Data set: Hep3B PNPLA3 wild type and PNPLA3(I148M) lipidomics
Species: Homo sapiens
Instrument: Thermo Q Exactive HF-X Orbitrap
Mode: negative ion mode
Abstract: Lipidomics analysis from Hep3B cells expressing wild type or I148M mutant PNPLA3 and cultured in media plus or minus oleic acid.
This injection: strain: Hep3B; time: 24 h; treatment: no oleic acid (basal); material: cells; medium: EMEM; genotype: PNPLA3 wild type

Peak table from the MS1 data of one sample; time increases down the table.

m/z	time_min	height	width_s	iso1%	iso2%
890.5941	14.61	3.1e5	10	59	-
858.6645	14.61	1.6e5	12	-	-
1098.5408	14.61	7.9e4	11	46	-
778.6369	14.61	7.7e4	34	-	-
970.5889	14.61	7.4e4	12	-	-
767.5441	14.61	5.4e4	24	-	-
841.6246	14.61	5.3e4	13	-	-
991.6347	14.61	5.0e4	18	-	-
791.6049	14.62	5.6e4	11	-	-
948.5920	14.62	5.3e4	12	-	-
968.5828	14.64	3.1e5	34	-	-
688.5891	14.64	2.4e5	7	40	-
1036.5701	14.64	1.4e5	15	55	-
756.5805	14.64	1.3e5	7	43	-
1104.5575	14.64	6.2e4	19	-	-
227.0922	14.65	4.6e4	11	-	-
645.4498	14.65	3.9e4	38	-	-
599.5291	14.65	3.7e4	10	-	-
934.6550	14.67	6.5e4	19	-	-
674.4849	14.67	5.0e4	35	-	-
1007.8978	14.67	4.6e4	26	-	-
312.1722	14.67	4.0e4	16	-	-
769.6219	14.68	1.7e5	13	39	-
764.5599	14.68	1.3e5	7	55	-
611.5640	14.68	1.2e5	21	-	-
995.6024	14.68	3.6e4	38	-	-
1617.2538	14.68	3.5e4	7	-	-
959.6022	14.70	4.7e4	11	61	-
723.4986	14.70	4.7e4	65	-	-
862.5589	14.71	2.5e5	7	58	-
811.5822	14.71	7.9e4	35	-	-
965.6209	14.71	7.9e4	16	65	-
853.6612	14.71	6.2e4	7	-	-
776.6027	14.71	5.3e4	7	-	-
742.5398	14.71	5.0e4	20	-	-
712.6092	14.71	3.7e4	10	-	-
678.5489	14.73	3.4e5	19	32	-
897.6324	14.73	2.8e5	15	54	17
1164.7630	14.73	1.6e5	7	76	29
1096.8569	14.73	1.2e5	26	-	-
894.6296	14.73	1.0e5	6	44	40
930.5473	14.73	5.7e4	7	-	-
780.6378	14.73	4.9e4	9	-	-
239.1288	14.73	3.9e4	53	-	-
924.5280	14.73	3.5e4	8	-	-
736.5739	14.74	1.0e5	7	60	-
650.5730	14.74	9.5e4	5	-	-
1309.8345	14.74	8.8e4	8	91	-
718.5629	14.74	7.2e4	5	-	-
668.5843	14.74	5.9e4	5	-	-
1136.7233	14.74	3.8e4	15	-	-
994.5977	14.76	5.9e4	27	-	-
1321.3294	14.76	4.9e4	5	101	94
935.6589	14.76	4.2e4	15	-	-
1423.8280	14.77	2.0e5	7	76	32
1397.8529	14.77	1.6e5	7	85	54
943.6267	14.77	6.4e4	5	-	-
242.9946	14.77	5.3e4	21	-	-
716.6165	14.77	3.7e4	5	58	-
530.3103	14.77	3.5e4	25	-	-
986.7160	14.79	5.3e4	11	96	-
1391.3165	14.79	5.2e4	7	-	-
359.0710	14.79	4.2e4	35	-	-
952.6219	14.79	4.2e4	30	-	-
1168.7579	14.80	2.2e5	7	62	26
883.6272	14.80	1.9e5	19	-	-
1249.8162	14.80	9.6e4	8	92	35
1135.7207	14.80	5.7e4	14	-	-
1100.7081	14.80	4.8e4	9	108	-
624.5578	14.82	1.5e5	9	45	-
326.1877	14.82	3.7e4	31	-	-
732.5558	14.83	1.7e5	8	40	11
692.5456	14.83	1.5e5	10	32	-
680.5468	14.83	4.9e4	7	-	-
876.6254	14.85	9.9e4	6	57	30
612.5581	14.85	6.9e4	5	47	-
1305.8395	14.85	4.4e4	5	91	-
275.0765	14.85	3.7e4	28	-	-
673.4821	14.86	1.2e5	205	-	-
803.5899	14.91	1.6e5	6	-	-
218.8776	14.91	4.0e4	26	-	-
699.4965	14.91	3.9e4	35	-	-
1002.7112	14.91	3.7e4	5	-	-
1219.8050	14.92	9.3e4	7	73	-
1173.8010	14.92	4.1e4	5	-	-
221.8786	14.92	4.0e4	19	-	-
750.5868	14.92	3.6e4	9	-	-
676.5892	14.96	3.0e5	7	45	12
820.6103	14.96	1.9e5	17	49	-
1132.7721	14.96	1.5e5	6	59	27
222.8780	14.96	1.1e5	26	-	-
1314.7517	14.96	8.4e4	6	78	30
829.5982	14.96	8.1e4	8	-	-
216.8794	14.96	7.7e4	23	-	-
1411.8686	14.96	5.2e4	5	60	-
1214.8001	14.96	4.8e4	7	89	-
215.0922	14.96	3.6e4	49	-	-
1095.8544	14.97	1.7e5	10	-	-
220.8772	14.97	8.4e4	16	-	-
1038.6772	14.97	8.4e4	8	49	31
657.4754	14.97	8.1e4	22	48	-
1170.7563	14.97	6.3e4	5	-	-
806.6462	14.97	5.2e4	15	-	-
1097.8606	14.97	4.1e4	18	-	-
1382.7394	14.97	3.8e4	4	-	-
595.3255	14.97	3.7e4	28	-	-
866.5904	14.98	1.3e5	13	55	-
875.6864	14.98	1.1e5	14	56	-
219.8785	14.98	7.8e4	22	-	-
650.5174	14.98	4.7e4	32	-	-
210.9689	14.98	3.6e4	29	-	-
752.5615	15.00	4.0e4	5	-	-
892.6076	15.01	8.3e4	10	64	25
866.6317	15.01	6.9e4	21	58	-
840.6582	15.03	3.2e5	7	56	17
300.0966	15.03	1.1e5	24	-	-
782.5720	15.03	9.1e4	8	55	-
1162.7385	15.03	8.5e4	12	-	-
706.5997	15.03	6.6e4	7	63	-
224.8800	15.03	4.7e4	31	-	-
968.5190	15.03	3.8e4	7	-	-
838.5590	15.05	3.2e5	8	51	-
872.6837	15.05	1.7e5	6	75	-
783.6367	15.05	1.3e5	14	-	-
774.5873	15.05	1.2e5	6	41	-
1006.7057	15.05	6.3e4	10	53	-
900.5313	15.05	5.8e4	6	45	-
314.1123	15.05	3.7e4	21	-	-
911.6493	15.06	2.2e5	18	56	17
906.5466	15.06	1.0e5	10	46	-
1482.9067	15.06	9.4e4	5	81	-
974.5340	15.06	5.1e4	8	52	-
1047.6231	15.06	3.5e4	17	82	-
1161.7360	15.08	1.2e5	13	-	-
751.5174	15.09	4.3e4	14	60	-
870.5640	15.11	8.5e4	7	74	-
1449.8458	15.11	8.3e4	7	78	49
784.6439	15.11	5.2e4	14	-	-
980.6391	15.11	4.2e4	15	-	-
725.5020	15.12	3.5e4	8	-	-
726.6259	15.14	1.9e5	5	63	20
794.6124	15.14	1.3e5	5	47	-
650.5733	15.14	1.1e5	6	44	-
1262.7605	15.14	4.5e4	5	58	-
844.6057	15.14	3.8e4	9	-	-
784.5872	15.15	2.9e5	14	49	18
452.9230	15.15	9.6e4	13	-	-
680.6208	15.15	7.6e4	5	56	-
979.6356	15.15	7.5e4	18	-	-
1347.8133	15.15	7.3e4	6	73	35
1148.7746	15.15	5.0e4	5	-	-
285.2073	15.15	4.0e4	17	-	-
283.2645	15.15	3.9e4	7	-	-
383.3533	15.15	3.9e4	8	-	-
372.9017	15.15	3.7e4	61	-	-
481.4629	15.17	3.3e5	18	36	9
467.4471	15.17	3.1e5	17	38	11
613.5054	15.17	2.3e5	5	38	-
453.4316	15.17	2.3e5	14	30	-
1106.7559	15.17	1.4e5	6	59	-
683.5284	15.17	1.4e5	10	55	-
657.5125	15.17	1.0e5	6	34	-
1193.7907	15.17	6.1e4	6	-	-
271.2282	15.17	5.9e4	14	-	-
249.0326	15.17	5.3e4	14	-	-
682.5306	15.17	4.8e4	8	-	-
297.2436	15.17	4.8e4	9	-	-
513.4516	15.17	4.7e4	17	43	-
409.3113	15.17	4.6e4	14	-	-
656.5133	15.17	4.6e4	8	-	-
732.5558	15.17	4.4e4	8	64	-
248.9755	15.17	4.1e4	6	-	-
538.5291	15.17	4.0e4	13	-	-
210.8838	15.17	3.7e4	11	-	-
316.9479	15.18	2.1e5	13	-	-
527.4671	15.18	1.8e5	15	47	-
481.3326	15.18	1.7e5	12	33	-
446.9061	15.18	9.5e4	10	-	-
236.1054	15.18	9.1e4	12	-	-
514.8934	15.18	7.8e4	10	-	-
362.9418	15.18	5.3e4	9	-	-
1142.7346	15.18	5.2e4	6	69	-
556.5016	15.18	4.6e4	12	-	-
243.1602	15.18	4.5e4	19	-	-
457.3887	15.18	4.5e4	11	-	-
300.9751	15.18	4.1e4	36	-	-
474.2863	15.18	4.1e4	14	-	-
760.5145	15.18	3.9e4	42	-	-
255.2329	15.18	3.9e4	7	-	-
629.4920	15.18	3.8e4	7	-	-
579.5723	15.18	3.6e4	13	-	-
400.9093	15.18	3.6e4	10	-	-
378.9186	15.20	1.6e5	9	-	-
232.9865	15.20	1.5e5	40	-	-
499.4357	15.20	1.4e5	16	50	-
264.9345	15.20	1.1e5	42	-	-
1288.7366	15.20	9.8e4	5	58	24
395.3897	15.20	9.5e4	5	42	-
294.9508	15.20	8.3e4	35	-	-
277.1447	15.20	7.3e4	7	-	-
510.4977	15.20	7.0e4	12	-	-
852.5748	15.20	5.0e4	13	64	-
582.8807	15.20	4.6e4	14	-	-
311.2230	15.20	3.9e4	7	-	-
520.9103	15.21	1.1e5	11	-	-
304.9141	15.21	1.0e5	172	-	-
583.5308	15.21	8.5e4	11	-	-
221.1546	15.21	7.7e4	14	-	-
368.9618	15.21	6.8e4	16	-	-
485.4200	15.21	5.4e4	15	-	-
1385.8555	15.21	5.2e4	11	92	-
541.4835	15.21	5.0e4	10	-	-
299.2593	15.21	5.0e4	10	-	-
274.9770	15.21	4.2e4	27	-	-
588.8982	15.21	3.8e4	9	-	-
748.6189	15.21	3.5e4	28	-	-
846.6700	15.23	9.5e4	19	37	-
709.5439	15.23	7.0e4	8	49	-
906.6356	15.26	1.9e5	7	54	-
814.6431	15.26	1.3e5	10	54	-
702.5453	15.26	7.4e4	9	48	-
689.5368	15.26	6.9e4	5	56	-
754.5766	15.26	6.7e4	14	-	-
1395.8742	15.26	5.4e4	6	77	-
248.8859	15.26	3.9e4	12	-	-
329.0328	15.27	2.1e5	54	-	-
872.6392	15.27	1.8e5	26	-	-
826.5602	15.27	8.9e4	29	-	-
864.5751	15.27	8.4e4	8	63	-
1016.7263	15.29	1.8e5	6	69	21
935.6586	15.29	4.0e4	18	-	-
932.5619	15.29	3.8e4	7	59	-
596.5628	15.31	1.7e5	7	34	-
835.6070	15.31	1.7e5	8	33	-
1188.7548	15.31	9.1e4	12	-	-
801.5327	15.31	4.9e4	5	-	-
733.5441	15.31	4.2e4	5	49	-
1068.6879	15.32	3.1e5	7	65	24
1208.7893	15.32	9.4e4	7	75	32
700.6103	15.32	7.3e4	7	42	-
827.5644	15.32	4.0e4	26	-	-
664.5509	15.33	1.0e5	5	44	-
894.6227	15.33	4.4e4	13	-	-
887.6557	15.33	3.7e4	8	-	-
891.5921	15.33	3.5e4	8	-	-
824.6636	15.35	3.2e5	6	53	19
938.6561	15.35	3.1e5	5	51	17
1032.7211	15.35	2.4e5	6	68	25
1187.7514	15.35	1.0e5	11	-	-
768.5975	15.35	9.4e4	5	46	-
873.6381	15.35	8.9e4	24	38	-
934.6557	15.35	6.0e4	19	-	-
861.6400	15.35	5.3e4	7	86	-
839.6189	15.35	5.2e4	38	-	-
1192.7942	15.35	3.7e4	4	74	-
869.6779	15.37	2.2e5	18	-	-
720.5897	15.37	3.7e4	25	-	-
648.4700	15.37	3.6e4	45	-	-
820.5891	15.38	1.2e5	5	51	-
1466.9100	15.40	5.2e4	7	88	-
914.6110	15.41	5.0e4	18	56	-
275.0765	15.41	4.3e4	28	-	-
910.6550	15.43	1.1e5	46	-	-
844.5979	15.43	9.4e4	23	43	-
936.6697	15.43	4.2e4	27	-	-
953.6217	15.43	3.7e4	23	-	-
812.5857	15.43	3.6e4	21	-	-
271.0161	15.47	2.6e5	26	-	-
860.5904	15.47	1.1e5	26	39	-
914.5509	15.47	5.2e4	6	61	-
990.7109	15.49	2.6e5	7	67	20
846.5644	15.49	1.3e5	8	51	-
1246.7655	15.49	9.3e4	7	65	30
840.6583	15.50	1.5e5	6	51	18
1437.8449	15.50	9.1e4	7	79	37
764.6054	15.50	6.2e4	10	-	-
650.5174	15.50	4.7e4	19	-	-
1132.7742	15.50	4.4e4	5	62	-
1331.8173	15.50	4.2e4	6	85	-
909.6448	15.50	3.7e4	12	-	-
808.5874	15.52	2.7e5	7	58	22
654.5602	15.52	1.6e5	7	-	-
868.6058	15.52	9.5e4	18	-	-
430.0693	15.52	4.0e4	62	-	-
678.6043	15.54	1.4e5	7	50	-
681.5797	15.54	1.2e5	8	-	-
618.5831	15.54	8.6e4	7	51	-
656.5588	15.54	7.2e4	6	40	-
919.6274	15.54	4.3e4	6	51	-
704.5608	15.54	4.3e4	7	-	-
1464.3342	15.54	3.8e4	5	100	79
1182.7739	15.55	1.7e5	9	62	37
816.6131	15.55	1.0e5	26	-	-
230.9315	15.55	5.9e4	25	-	-
221.8785	15.55	5.5e4	23	-	-
750.5875	15.55	5.4e4	5	-	-
498.1537	15.55	4.1e4	30	-	-
622.5784	15.57	2.8e5	7	43	12
690.5661	15.57	2.4e5	6	45	10
212.9106	15.57	2.4e5	50	-	-
848.6268	15.57	1.0e5	26	35	-
719.5872	15.57	7.6e4	31	-	-
730.5771	15.57	7.4e4	9	73	-
1401.8837	15.57	5.4e4	7	93	-
795.5879	15.57	3.7e4	24	-	-
913.6531	15.57	3.7e4	9	-	-
958.6294	15.57	3.6e4	7	-	-
869.6099	15.58	4.1e4	16	-	-
628.5448	15.60	1.6e5	6	49	44
822.6033	15.60	1.4e5	12	55	-
655.5637	15.60	1.3e5	10	-	-
752.5513	15.60	9.3e4	6	58	-
244.9007	15.60	6.1e4	34	-	-
979.6362	15.60	4.9e4	10	-	-
314.1124	15.60	4.8e4	21	-	-
348.9542	15.60	4.1e4	21	-	-
212.9646	15.60	3.5e4	54	-	-
1425.8833	15.61	5.7e4	6	77	-
229.9057	15.63	4.8e4	36	-	-
894.6529	15.63	4.6e4	8	-	-
912.6501	15.64	9.6e4	16	-	-
1192.7954	15.66	8.8e4	7	97	-
827.5991	15.66	6.0e4	8	-	-
1154.7787	15.66	5.8e4	5	-	-
769.6242	15.67	2.3e5	6	53	-
1016.7263	15.67	2.1e5	6	71	33
866.6296	15.67	8.9e4	14	62	-
703.5907	15.67	5.3e4	16	-	-
893.6484	15.69	1.5e5	16	-	-
940.6046	15.69	6.5e4	5	-	-
828.6579	15.69	5.0e4	5	-	-
1164.7532	15.69	5.0e4	13	-	-
750.5292	15.69	4.8e4	64	-	-
776.6415	15.71	1.1e5	5	-	-
890.6945	15.71	8.4e4	5	-	-
893.6966	15.71	7.6e4	5	-	-
288.1401	15.71	5.3e4	14	-	-
808.6672	15.72	3.2e5	5	56	-
810.6021	15.72	2.0e5	7	30	-
652.5894	15.72	1.6e5	5	47	-
1009.6245	15.72	9.8e4	14	-	-
744.5972	15.72	7.6e4	9	-	-
990.6467	15.72	7.6e4	6	-	-
233.1546	15.72	6.8e4	7	-	-
871.6651	15.72	6.0e4	5	-	-
302.8284	15.72	5.3e4	24	-	-
294.9823	15.72	3.5e4	67	-	-
777.6355	15.73	2.3e5	16	47	-
709.6469	15.73	2.3e5	22	48	-
792.6138	15.73	2.0e5	16	-	-
764.6038	15.73	2.0e5	9	53	-
696.6153	15.73	1.8e5	8	41	-
720.5781	15.73	1.8e5	5	56	-
701.5852	15.73	1.7e5	14	-	-
761.6390	15.73	1.7e5	10	57	-
731.6222	15.73	1.6e5	37	-	-
1055.6205	15.73	1.5e5	14	56	-
473.2826	15.73	1.4e5	20	-	-
214.4628	15.73	1.4e5	14	-	-
1075.8858	15.73	9.7e4	13	-	-
943.7122	15.73	9.2e4	13	62	-
511.4734	15.73	8.0e4	28	-	-
754.5775	15.73	7.5e4	13	-	-
1197.6114	15.73	6.6e4	17	-	-
539.5050	15.73	6.3e4	85	-	-
214.4246	15.73	6.1e4	14	-	-
681.6132	15.73	5.8e4	20	-	-
1259.5806	15.73	5.3e4	10	-	-
1002.6001	15.73	5.1e4	6	-	-
829.5972	15.73	4.9e4	9	-	-
462.3229	15.73	4.6e4	10	-	-
293.1760	15.75	3.1e5	35	23	-
987.6340	15.75	2.6e5	14	74	27
747.6168	15.75	2.1e5	28	-	-
1062.6418	15.75	1.7e5	14	-	-
796.5866	15.75	1.7e5	7	-	-
581.5273	15.75	1.5e5	36	47	-
214.4672	15.75	1.4e5	7	-	-
592.5680	15.75	1.3e5	5	-	-
1129.6247	15.75	1.2e5	12	79	-
483.4420	15.75	8.6e4	15	-	-
455.4106	15.75	7.5e4	14	-	-
856.6069	15.75	6.8e4	16	-	-
221.1545	15.75	6.3e4	25	-	-
242.1760	15.75	6.2e4	7	-	-
556.5010	15.75	6.2e4	19	-	-
1807.3268	15.75	6.0e4	6	-	-
214.4189	15.75	5.8e4	15	-	-
622.5785	15.75	5.7e4	4	-	-
833.6577	15.75	4.5e4	6	-	-
826.6378	15.75	4.3e4	7	-	-
851.3924	15.75	4.1e4	8	-	-
215.1287	15.75	3.6e4	15	-	-
693.6517	15.76	3.1e5	10	51	-
1670.3524	15.76	2.9e5	8	83	57
1095.8545	15.76	2.7e5	11	69	-
677.5453	15.76	2.0e5	69	-	-
847.6491	15.76	2.0e5	13	-	-
941.6389	15.76	1.5e5	14	62	-
811.5824	15.76	1.3e5	35	-	-
